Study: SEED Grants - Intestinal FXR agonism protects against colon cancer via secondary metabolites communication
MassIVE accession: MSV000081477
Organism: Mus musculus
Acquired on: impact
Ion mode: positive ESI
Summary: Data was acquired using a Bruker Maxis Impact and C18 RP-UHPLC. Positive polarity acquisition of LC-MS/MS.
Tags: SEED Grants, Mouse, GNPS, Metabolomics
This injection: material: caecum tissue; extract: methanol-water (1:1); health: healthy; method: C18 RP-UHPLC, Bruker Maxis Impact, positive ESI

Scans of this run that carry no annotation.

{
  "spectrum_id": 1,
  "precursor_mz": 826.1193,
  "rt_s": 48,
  "peaks": [[623.033,13],[622.029,100],[205.097,7],[189.073,4],[188.071,32]]
}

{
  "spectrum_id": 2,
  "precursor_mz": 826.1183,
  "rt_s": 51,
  "peaks": [[623.033,14],[622.029,100],[205.098,10],[189.075,4],[188.070,30]]
}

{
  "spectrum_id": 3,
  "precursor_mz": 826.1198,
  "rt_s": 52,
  "peaks": [[623.032,15],[622.030,100],[205.097,9],[189.074,5],[188.071,32]]
}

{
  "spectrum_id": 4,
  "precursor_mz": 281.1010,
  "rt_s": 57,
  "peaks": [[201.053,10],[183.114,13],[163.044,21],[162.040,30],[137.062,13],[136.062,100],[120.080,26],[120.046,9],[119.033,17],[100.028,9]]
}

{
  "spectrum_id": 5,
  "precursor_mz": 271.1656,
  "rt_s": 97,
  "peaks": [[271.163,100],[221.902,7],[171.112,13],[158.053,7],[140.002,7],[136.077,12],[133.978,7],[113.010,10],[101.064,8],[95.061,7]]
}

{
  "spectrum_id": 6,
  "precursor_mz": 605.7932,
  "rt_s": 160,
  "peaks": [[490.212,11],[377.134,11],[311.184,11],[290.096,11],[234.148,13],[229.116,42],[226.138,11],[201.124,100],[183.115,12],[156.100,19]]
}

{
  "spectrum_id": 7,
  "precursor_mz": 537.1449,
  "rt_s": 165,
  "peaks": [[389.088,23],[377.145,13],[371.082,36],[259.048,43],[241.038,100],[224.028,16],[223.028,85],[205.019,40],[171.091,18],[124.077,14]]
}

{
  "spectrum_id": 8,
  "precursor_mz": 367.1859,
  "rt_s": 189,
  "peaks": [[367.186,35],[350.181,10],[349.173,32],[331.164,14],[305.184,8],[193.122,11],[140.055,19],[139.077,7],[139.050,100],[121.041,52]]
}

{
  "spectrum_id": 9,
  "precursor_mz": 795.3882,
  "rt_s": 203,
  "peaks": [[756.376,18],[620.295,17],[558.239,17],[432.225,14],[429.198,12],[330.130,50],[328.183,19],[229.118,42],[202.127,27],[201.122,100]]
}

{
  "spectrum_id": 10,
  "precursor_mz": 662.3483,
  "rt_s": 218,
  "peaks": [[550.258,11],[532.239,15],[392.187,13],[387.186,19],[369.176,25],[359.180,11],[229.117,16],[201.123,63],[187.108,100],[129.103,15]]
}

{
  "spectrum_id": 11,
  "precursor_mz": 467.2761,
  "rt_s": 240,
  "peaks": [[467.277,48],[450.270,7],[449.261,14],[342.155,9],[337.173,10],[207.111,8],[163.109,9],[140.047,7],[139.051,100],[109.103,9]]
}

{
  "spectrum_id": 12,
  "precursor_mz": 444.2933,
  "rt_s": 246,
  "peaks": [[385.035,13],[330.194,20],[250.126,11],[212.167,11],[178.058,29],[177.055,100],[158.083,84],[149.060,14],[145.029,34],[137.048,11]]
}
